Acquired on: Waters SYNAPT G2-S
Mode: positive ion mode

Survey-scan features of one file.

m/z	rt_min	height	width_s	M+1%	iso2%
321.180	2.63	1.2e3	24	-	-
145.065	2.63	9.1e2	54	-	-
365.120	2.69	3.3e3	25	-	-
225.149	2.69	3.1e3	20	-	-
137.096	2.69	3.1e3	51	-	-
281.136	2.69	2.6e3	41	-	-
455.187	2.69	2.5e3	24	-	-
161.133	2.69	1.9e3	38	-	-
271.152	2.69	1.3e3	44	-	-
133.065	2.77	3.3e3	17	-	-
489.193	2.77	3.2e3	22	-	-
163.112	2.77	1.9e3	46	-	-
186.113	2.83	2.4e3	20	-	-
111.080	2.91	3.3e3	16	-	-
303.085	2.91	2.5e3	34	-	-
175.148	2.91	2.3e3	54	-	-
194.118	2.91	1.8e3	66	-	-
276.126	2.91	9.9e2	20	-	-
472.222	2.97	1.8e3	46	-	-
169.122	2.97	1.8e3	36	-	-
225.079	2.97	1.6e3	20	-	-
201.164	2.97	1.2e3	69	-	-
219.174	2.97	1.1e3	46	-	-
301.074	2.97	7.6e2	52	-	-
311.182	3.03	2.9e3	15	-	-
451.156	3.03	2.8e3	15	-	-
275.126	3.03	2.7e3	29	-	-
122.027	3.03	2.3e3	29	-	-
217.122	3.03	2.0e3	63	-	-
297.167	3.03	1.9e3	32	-	-
339.177	3.03	1.7e3	63	-	-
203.179	3.03	1.1e3	32	-	-
370.127	3.11	3.2e3	17	-	-
416.074	3.11	2.1e3	25	-	-
332.152	3.11	1.5e3	25	-	-
185.133	3.11	6.7e2	29	-	-
235.095	3.17	2.9e3	37	-	-
145.102	3.17	2.7e3	95	-	-
411.162	3.17	2.6e3	32	-	-
252.123	3.17	2.5e3	32	-	-
187.111	3.17	2.2e3	17	-	-
173.132	3.17	2.1e3	58	-	-
219.137	3.17	2.0e3	20	-	-
173.096	3.17	1.9e3	25	-	-
309.167	3.17	1.7e3	86	-	-
431.187	3.17	1.5e3	32	-	-
357.188	3.17	1.2e3	41	-	-
231.100	3.25	2.4e3	25	-	-
123.117	3.25	1.6e3	37	-	-
232.101	3.25	1.5e3	29	-	-
401.113	3.31	3.3e3	20	-	-
427.192	3.31	2.7e3	17	-	-
253.104	3.31	2.5e3	32	-	-
448.253	3.31	2.3e3	20	-	-
337.162	3.31	1.9e3	29	-	-
245.078	3.31	1.9e3	32	-	-
221.153	3.31	1.2e3	69	-	-
495.179	3.31	6.8e2	37	-	-
233.154	3.39	2.7e3	24	-	-
409.182	3.39	2.4e3	25	-	-
207.112	3.39	8.0e2	33	-	-
455.222	3.45	3.4e3	37	-	-
269.136	3.45	3.0e3	24	-	-
225.043	3.45	3.0e3	29	-	-
203.108	3.45	2.8e3	33	-	-
315.127	3.45	2.8e3	12	-	-
371.167	3.45	2.7e3	37	-	-
291.170	3.45	2.2e3	17	-	-
125.096	3.45	2.1e3	45	-	-
237.043	3.45	2.0e3	17	-	-
288.127	3.45	1.9e3	37	-	-
243.061	3.45	1.6e3	20	-	-
427.227	3.51	2.6e3	20	-	-
305.135	3.51	2.5e3	29	-	-
447.196	3.51	2.2e3	33	-	-
229.141	3.51	1.7e3	29	-	-
303.171	3.51	1.0e3	40	-	-
294.133	3.51	7.6e2	44	-	-
219.100	3.51	7.0e2	33	-	-
329.213	3.59	3.1e3	20	-	-
394.195	3.59	1.6e3	24	-	-
182.081	3.59	1.6e3	24	-	-
279.119	3.59	1.1e3	49	-	-
411.234	3.59	8.9e2	65	-	-
149.060	3.59	8.2e2	37	-	-
249.111	3.64	3.6e3	50	-	-
191.143	3.64	3.4e3	25	-	-
261.110	3.64	3.2e3	25	-	-
323.080	3.64	1.5e3	29	-	-
192.921	3.64	6.2e2	40	-	-
149.132	3.64	6.2e2	24	-	-
309.082	3.64	5.0e2	32	-	-
168.102	3.72	3.6e3	17	-	-
269.090	3.72	3.2e3	54	-	-
121.101	3.72	3.1e3	21	-	-
211.131	3.72	2.8e3	17	-	-
405.114	3.72	2.4e3	28	-	-
203.069	3.72	2.3e3	29	-	-
221.116	3.72	1.6e3	25	-	-
147.044	3.72	9.4e2	25	-	-
152.986	3.72	6.8e2	28	-	-
273.111	3.78	2.2e3	25	-	-
321.167	3.78	1.2e3	89	-	-
372.146	3.78	1.2e3	21	-	-
350.160	3.78	1.2e3	37	-	-
147.080	3.78	8.2e2	32	-	-
131.950	3.78	6.1e2	33	-	-
266.109	3.86	1.0e3	28	-	-
253.144	3.86	7.8e2	40	-	-
423.125	3.92	2.7e3	28	-	-
326.196	3.92	2.6e3	12	-	-
443.153	3.92	2.2e3	28	-	-
410.150	3.92	1.3e3	65	-	-
325.126	3.92	7.9e2	37	-	-
235.169	3.98	2.7e3	15	-	-
380.167	3.98	1.2e3	40	-	-
471.182	4.06	3.3e3	17	-	-
548.270	4.06	2.4e3	20	-	-
271.151	4.06	2.1e3	20	-	-
191.941	4.06	2.0e3	74	-	-
204.087	4.06	1.2e3	17	-	-
179.066	4.06	7.9e2	49	-	-
467.153	4.12	2.7e3	17	-	-
133.065	4.12	2.3e3	17	-	-
221.116	4.12	2.1e3	25	-	-
182.058	4.12	1.8e3	42	-	-
331.115	4.12	1.4e3	37	-	-
413.141	4.20	3.7e3	17	22	-
227.127	4.20	3.0e3	24	-	-
237.110	4.20	2.0e3	22	-	-
296.184	4.20	1.4e3	32	-	-
523.249	4.20	1.1e3	32	-	-
485.197	4.20	1.1e3	61	-	-
147.117	4.26	3.5e3	17	-	-
163.112	4.26	3.4e3	17	-	-
165.127	4.26	3.4e3	25	-	-
201.127	4.26	3.1e3	29	-	-
159.117	4.26	2.9e3	20	-	-
205.122	4.26	2.8e3	25	-	-
143.086	4.26	2.7e3	29	-	-
131.086	4.26	2.4e3	17	-	-
128.062	4.26	2.0e3	20	-	-
189.127	4.26	1.8e3	20	-	-
183.115	4.26	1.8e3	29	-	-
284.071	4.26	1.8e3	20	-	-
309.130	4.26	1.8e3	20	-	-
207.138	4.26	1.7e3	20	-	-
171.117	4.26	1.5e3	25	-	-
109.102	4.26	1.4e3	17	-	-
141.070	4.26	1.2e3	42	-	-
145.064	4.26	9.0e2	24	-	-
109.065	4.26	8.9e2	37	-	-
175.149	4.26	5.6e2	29	-	-
341.192	4.26	4.1e2	37	-	-
203.108	4.34	3.1e3	29	-	-
409.183	4.34	2.3e3	42	-	-
177.127	4.34	2.3e3	29	-	-
431.185	4.34	1.5e3	29	-	-
313.162	4.34	1.0e3	44	-	-
215.106	4.34	7.1e2	32	-	-
221.078	4.40	2.3e3	25	-	-
393.147	4.40	1.3e3	20	-	-
301.163	4.46	3.4e3	24	-	-
453.208	4.46	2.7e3	37	18	-
163.075	4.46	2.5e3	20	-	-
356.242	4.46	8.8e2	25	-	-
413.178	4.46	7.3e2	24	-	-
231.137	4.54	3.4e3	17	-	-
223.132	4.54	2.2e3	20	-	-
191.144	4.54	1.6e3	32	-	-
469.168	4.54	8.9e2	37	-	-
201.093	4.54	6.8e2	20	-	-
110.976	4.54	5.1e2	78	-	-
267.158	4.54	5.0e2	25	-	-
192.949	4.60	1.0e3	107	-	-
389.814	4.60	3.8e2	50	-	-
147.080	4.68	3.1e3	17	-	-
479.116	4.68	2.1e3	33	-	-
140.068	4.68	1.9e3	174	-	-
126.972	4.68	1.4e3	143	-	-
308.151	4.68	1.0e3	28	-	-
136.931	4.68	8.9e2	162	-	-
392.129	4.68	5.4e2	28	-	-
124.956	4.68	5.0e2	60	-	-
138.990	4.68	4.5e2	70	-	-
281.173	4.73	1.6e3	32	-	-
545.284	4.73	1.5e3	28	-	-
144.992	4.73	7.3e2	127	-	-
309.083	4.73	5.1e2	44	-	-
222.959	4.73	5.1e2	32	-	-
227.884	4.73	4.7e2	68	-	-
452.191	4.81	2.5e3	15	-	-
307.115	4.81	2.1e3	28	-	-
360.237	4.81	1.9e3	40	-	-
167.917	4.81	1.3e3	159	-	-
236.939	4.87	1.1e3	147	-	-
209.928	4.87	5.6e2	61	-	-
281.135	4.87	4.6e2	33	-	-
465.169	4.87	4.0e2	20	-	-
125.096	4.93	3.0e3	32	-	-
